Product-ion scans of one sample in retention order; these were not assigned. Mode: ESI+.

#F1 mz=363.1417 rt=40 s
86.0361	18
93.0487	17
98.0560	15
105.0324	16
110.0707	23
116.0716	22
126.0546	21
151.1045	20
161.1029	24
174.0632	15
176.1106	17
185.0124	20
188.0669	16
195.0803	16
230.1384	21
232.1132	26
235.0198	25
245.0786	16
260.1048	44
274.0626	19
274.1590	16
276.1011	31
278.1142	22
279.1128	18
281.1495	24
303.1674	24
304.0927	100
306.1038	20

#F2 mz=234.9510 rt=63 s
82.9435	9
92.0656	8
93.0717	8
110.0749	9
120.0851	13
136.0225	10
138.0751	11
141.0624	8
143.0718	9
145.1096	8
147.1065	9
168.9259	15
169.9274	13
180.9293	11
181.0294	9
183.9149	8
184.9704	14
186.9327	8
187.0405	8
190.0889	14
198.9293	29
199.1383	8
199.9316	16
200.9393	9
202.0770	10
204.9485	10
216.9442	19
234.9517	100

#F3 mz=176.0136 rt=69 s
72.9870	27
78.9958	19
93.0583	18
93.0717	21
94.0659	17
106.9908	19
107.0611	18
108.0776	19
115.1375	16
115.9667	17
116.9449	18
116.9858	17
119.0721	17
120.9561	28
121.0608	16
124.9967	19
132.0798	16
134.9881	20
136.1176	17
138.0565	20
138.9519	54
139.9549	26
140.9528	30
143.9816	16
152.9536	17
154.9902	17
156.9611	100
158.9719	31

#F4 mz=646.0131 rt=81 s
120.0786	11
141.0696	13
185.0696	11
194.0626	13
212.0261	11
249.1412	11
302.9335	12
322.0521	14
368.1520	11
397.4382	14
419.4570	12
440.0155	12
445.1134	11
451.9550	15
461.1767	13
461.8726	14
465.2156	11
472.8532	11
487.5507	13
490.0166	13
499.4880	16
509.0905	19
510.6616	11
515.4301	11
571.0834	11
638.6701	12
644.0097	100
646.0209	19

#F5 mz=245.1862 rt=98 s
86.0976	13
116.0519	14
118.0180	7
124.0871	8
129.0715	11
134.0627	18
135.0598	8
144.0450	39
145.0493	8
162.0560	100
163.0578	10
172.0087	15
174.0230	8
184.0067	19
190.0190	10
192.0343	8
200.0043	12
202.0173	30
203.0131	8
206.0121	26
210.0441	20
218.0149	14
220.0285	18
224.0219	13
226.0377	8
236.0212	8
238.0398	20
242.0337	7

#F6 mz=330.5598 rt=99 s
84.0845	8
88.0756	8
144.0440	24
148.0443	11
162.0551	100
162.0907	12
163.0580	17
174.0183	9
184.0051	17
188.0697	8
199.9994	25
202.0174	44
206.0111	33
208.0621	13
210.0438	10
218.0142	19
220.0264	30
223.0202	9
224.0236	15
236.0280	12
238.0399	40
239.0378	14
246.0053	28
247.0064	15
254.0352	19
256.0530	15
264.0172	60
282.0287	57

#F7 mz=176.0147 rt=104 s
88.9802	27
89.0371	22
98.9775	21
103.9311	20
104.0527	23
106.9919	36
108.0714	24
109.9915	19
112.0190	22
116.0266	19
118.0677	23
122.9449	19
134.1211	24
134.9425	31
135.0020	19
135.9461	23
136.9376	20
138.9614	75
139.9573	25
140.9870	20
142.0228	24
145.0711	20
147.0608	20
149.1122	20
150.9555	20
156.9635	100
157.9632	37
165.0812	23

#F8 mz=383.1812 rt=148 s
80.0471	15
84.0822	40
85.0827	18
110.8606	14
130.0521	17
130.0850	44
154.0685	14
162.0861	14
191.0711	100
192.0720	17
207.1395	17
209.0804	75
209.1299	14
213.1028	20
215.1144	21
223.1260	14
282.1584	15
283.0874	18
296.1968	17
313.2064	17
314.2046	24
314.3395	16
320.1365	20
321.8988	20
331.2124	18
332.1115	15
347.2335	20
383.1768	14

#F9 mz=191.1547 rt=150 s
104.0507	11
109.0761	12
110.0718	10
116.0537	12
121.0631	10
121.0828	12
128.0510	16
130.0658	13
132.0470	24
134.0583	10
134.0843	10
135.0529	10
137.1052	11
138.9105	10
144.0819	12
144.9710	10
146.0584	28
147.0977	13
149.1097	25
150.1178	29
156.9716	12
159.1334	10
164.1248	10
168.9438	14
174.1053	12
174.1289	12
182.9041	12
191.1556	100

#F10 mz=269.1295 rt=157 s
77.0450	21
101.0312	18
108.0445	27
119.0497	27
121.0871	27
122.0626	19
132.0840	18
135.0932	29
137.1062	42
148.0961	35
149.0443	18
156.0120	39
163.1223	68
175.1247	72
187.0881	20
193.0959	30
195.0905	27
197.0694	29
202.0165	20
206.1517	23
207.1177	31
220.0282	29
223.0863	28
223.1268	51
233.1767	23
238.0382	18
251.1162	24
269.1334	100

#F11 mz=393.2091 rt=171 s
84.0791	36
86.0948	37
110.0707	23
116.0673	30
120.0820	21
130.0919	28
136.0755	24
139.0900	21
144.0798	28
148.1089	30
163.1254	25
199.1023	22
203.1185	28
231.1061	22
237.1642	24
244.1100	28
245.0706	19
245.1186	21
252.1311	22
262.1454	27
283.1008	20
286.8022	20
335.8863	21
347.1737	20
350.3461	21
390.9613	22
391.2271	21
393.2093	100

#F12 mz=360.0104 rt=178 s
84.0802	53
86.0989	65
120.0820	52
130.0652	38
130.0861	40
132.0846	44
136.0742	44
138.0955	48
141.1018	36
146.0596	100
155.1176	72
156.0762	43
166.0869	49
172.0913	40
189.1032	67
200.1376	77
214.0631	49
216.1302	35
240.0969	36
255.1708	41
273.1555	43
274.1642	44
274.1914	46
295.1030	43
314.1870	37
314.2214	58
316.2010	48
358.2111	46

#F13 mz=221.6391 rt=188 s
61.0050	3
89.0389	4
107.0499	100
108.0533	15
112.1136	3
116.0758	3
117.0287	3
117.0696	3
120.0829	3
121.0669	8
122.0691	3
128.0556	3
132.9173	3
133.0572	3
134.0934	3
134.9453	5
139.0111	3
144.0819	4
148.0725	3
158.9685	5
160.9969	3
161.9189	3
176.9839	4
184.9582	3
202.1230	3
206.1190	18
207.1189	4
208.9342	3

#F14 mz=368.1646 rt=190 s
86.0997	19
110.0707	21
123.0528	20
136.0793	25
137.0782	29
144.0800	24
156.0731	26
163.0770	19
175.0902	25
186.1254	26
191.1491	26
195.0925	43
207.1524	100
208.1550	28
210.0853	20
228.1216	24
235.0761	19
236.0815	20
270.1374	24
275.1638	21
282.1573	20
294.1541	28
321.1091	22
322.1547	22
324.1590	32
352.1635	23
366.1795	47
366.2445	19

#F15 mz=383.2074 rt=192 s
72.0846	25
84.0808	28
110.0678	41
116.0685	27
123.0242	26
123.0837	27
149.0814	28
152.0567	25
159.0956	26
162.0935	32
166.0932	26
181.0962	30
233.0095	25
235.0882	25
256.0984	33
270.1089	30
295.1887	26
296.1785	43
297.2012	33
321.2077	24
331.2136	25
339.2122	85
340.6648	26
342.2069	27
349.1673	26
359.2426	25
381.2383	31
383.2048	100

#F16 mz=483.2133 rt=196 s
100.0754	100
110.0706	68
111.0469	45
116.0759	78
126.0555	42
130.0646	58
130.0866	60
136.0744	60
156.0774	40
161.0878	45
176.0891	87
186.1145	41
195.1507	75
209.1373	58
235.1447	60
237.1077	51
249.1009	42
268.1403	56
284.1519	44
295.0789	44
325.1525	45
331.1641	52
332.1440	53
365.1068	41
366.1179	43
409.1470	44
418.3909	40
481.2609	45

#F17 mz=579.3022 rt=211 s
114.0544	12
116.0739	18
117.0746	17
120.0787	33
130.0856	23
131.0857	11
136.0772	13
159.0924	15
175.1232	13
176.0911	100
197.1367	12
203.1066	11
227.1057	15
248.1248	12
249.1161	13
254.0838	11
263.1410	14
289.1733	47
290.1763	15
299.1086	15
317.1694	29
318.1715	11
324.1481	16
339.1404	12
398.3146	11
466.2626	12
541.2457	13
557.2817	13

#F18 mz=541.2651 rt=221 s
108.0433	5
114.0562	6
116.0705	3
122.0602	6
126.0552	11
136.0771	3
138.0555	8
144.1021	28
145.1038	4
150.0547	4
165.0636	3
166.0504	52
167.0531	6
188.1423	6
233.1287	6
246.1103	6
251.1397	100
252.1429	23
273.1238	14
279.1328	10
341.1885	4
356.2010	3
398.2109	8
410.1920	3
416.2204	7
426.2033	5
444.2107	8
541.2645	66

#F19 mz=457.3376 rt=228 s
84.0863	16
86.0983	47
107.0879	17
116.0688	48
120.0816	25
129.0972	20
130.0693	19
132.1013	25
159.0908	18
175.0403	16
180.1059	21
185.1642	100
186.1667	26
192.0642	21
199.1800	37
212.0915	20
213.1568	52
214.1633	17
227.1753	26
244.0777	16
245.1861	51
261.1217	16
268.0961	21
281.0908	17
283.0775	16
322.0844	19
330.0173	16
332.0843	16

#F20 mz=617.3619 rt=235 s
116.0707	60
120.0820	61
133.0619	36
136.0757	49
137.0610	53
177.1023	46
187.1090	69
205.0978	40
206.0953	36
208.1184	33
218.1025	41
226.1176	43
233.1649	56
245.1037	33
261.1596	58
295.1656	33
300.1906	39
318.1826	68
331.1860	62
344.1094	32
390.2023	32
391.2484	36
477.9884	35
482.2385	35
518.2563	42
536.2624	39
540.0088	100
558.0162	38

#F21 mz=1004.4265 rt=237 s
127.0432	13
142.0668	9
159.0921	87
160.0915	9
171.1133	29
187.1429	15
199.1084	23
201.1250	10
203.0809	36
215.1385	17
310.2098	9
327.1651	13
354.1566	14
355.6649	11
397.1835	11
405.2037	9
424.2229	12
472.2139	8
751.4339	21
763.2045	10
779.2762	9
890.3776	100
891.3779	49
892.3712	13
894.8603	14
959.9354	16
991.4255	11
992.4270	10

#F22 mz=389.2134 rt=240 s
110.0705	16
120.0798	20
121.0937	13
140.1103	14
153.0560	18
159.0992	13
180.1079	13
190.0871	15
195.0499	13
197.1194	13
203.0861	15
220.0879	14
221.0585	17
223.0707	14
253.0892	33
258.1197	12
285.1116	16
310.9406	13
317.0522	16
317.1924	100
318.1874	15
322.0701	14
330.0699	16
331.9011	14
344.3737	13
354.0172	14
387.2285	14
389.2147	82

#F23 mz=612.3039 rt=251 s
87.0542	7
120.0780	8
136.0792	7
144.0784	9
159.0896	9
161.1358	7
171.1112	7
177.0581	7
179.0768	8
206.1138	9
208.1170	13
240.1384	7
257.0973	18
265.1259	7
289.0994	8
295.1005	7
340.1363	16
352.2015	7
395.1626	10
406.1429	7
462.2726	9
488.3502	7
490.9016	7
534.9417	7
536.2943	8
595.2729	7
610.3251	8
612.3042	100

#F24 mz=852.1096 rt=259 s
101.0731	11
126.0457	10
129.1031	12
131.0697	11
142.0642	41
159.0930	100
160.0945	23
184.0741	12
200.1044	12
200.1388	11
203.0818	44
223.1032	10
244.1251	12
300.1186	10
439.1943	14
455.2786	10
467.1212	11
495.0903	11
502.2646	10
522.5765	11
536.2414	10
539.6711	11
550.3062	10
593.4360	10
644.0088	14
665.8053	11
673.8263	10
730.2648	10

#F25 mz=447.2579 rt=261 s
108.0797	14
116.0686	19
121.1052	15
125.0768	13
130.1224	13
136.0672	15
141.1050	18
151.1094	22
206.1176	17
227.1479	21
229.1537	17
231.1140	13
235.0778	16
241.0867	14
251.9133	14
272.2163	13
303.1828	13
307.1243	13
335.1398	13
349.1602	16
372.7013	15
375.2354	100
376.1904	13
376.2341	17
405.2640	13
412.3139	13
420.2719	14
445.2597	24

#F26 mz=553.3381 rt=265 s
136.0775	3
184.1124	11
211.1211	3
212.1089	12
213.1108	4
229.1327	3
229.1554	3
254.1557	8
257.1805	3
267.1637	4
269.1969	3
279.1826	6
281.1955	3
293.0643	3
295.1645	4
297.1962	100
298.1999	20
299.2100	4
307.1818	3
308.1793	3
325.1906	47
325.2504	3
326.1914	11
392.2772	3
399.1523	3
410.2831	4
438.2668	3
553.3333	5

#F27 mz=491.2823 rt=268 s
118.0893	20
143.0906	25
145.0991	33
149.0744	20
165.0889	28
224.1378	21
225.1509	23
228.1500	20
247.0815	23
259.1417	20
270.9223	19
283.9678	23
294.1884	21
304.1909	22
307.1357	27
308.1808	19
317.6826	20
330.8882	26
331.1884	22
343.1746	20
369.1944	28
387.2042	32
419.2588	73
419.7504	20
420.2681	47
449.3134	21
489.3123	22
491.2818	100

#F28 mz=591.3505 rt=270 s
91.0550	2
105.0706	4
117.0703	3
155.0844	2
179.0856	1
191.0865	2
205.1031	1
233.1329	23
234.1361	4
278.1909	100
279.1941	22
280.1959	2

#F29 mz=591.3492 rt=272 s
91.0555	2
105.0705	3
117.0707	4
155.0870	2
191.0858	3
205.1001	1
233.1334	20
234.1361	4
278.1913	100
279.1939	23
280.1972	2

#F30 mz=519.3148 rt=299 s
86.0980	7
130.0669	4
141.1429	3
148.0726	3
148.1152	6
159.0933	7
171.0944	4
182.0581	4
188.1379	3
197.1277	7
200.1419	4
215.1166	3
219.1010	3
227.1530	3
241.1794	3
263.1874	3
295.1406	3
328.2002	4
335.2443	4
342.8812	4
424.8365	6
438.5366	3
447.2921	72
448.2975	19
449.2954	11
450.2916	5
515.8637	3
519.3126	100

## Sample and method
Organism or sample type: Mus musculus
Acquired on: maXis
Treatment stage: Pre-treatment
Method: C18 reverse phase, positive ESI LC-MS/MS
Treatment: drinking water only (control)
Material: feces
Time: d0 pre treatment
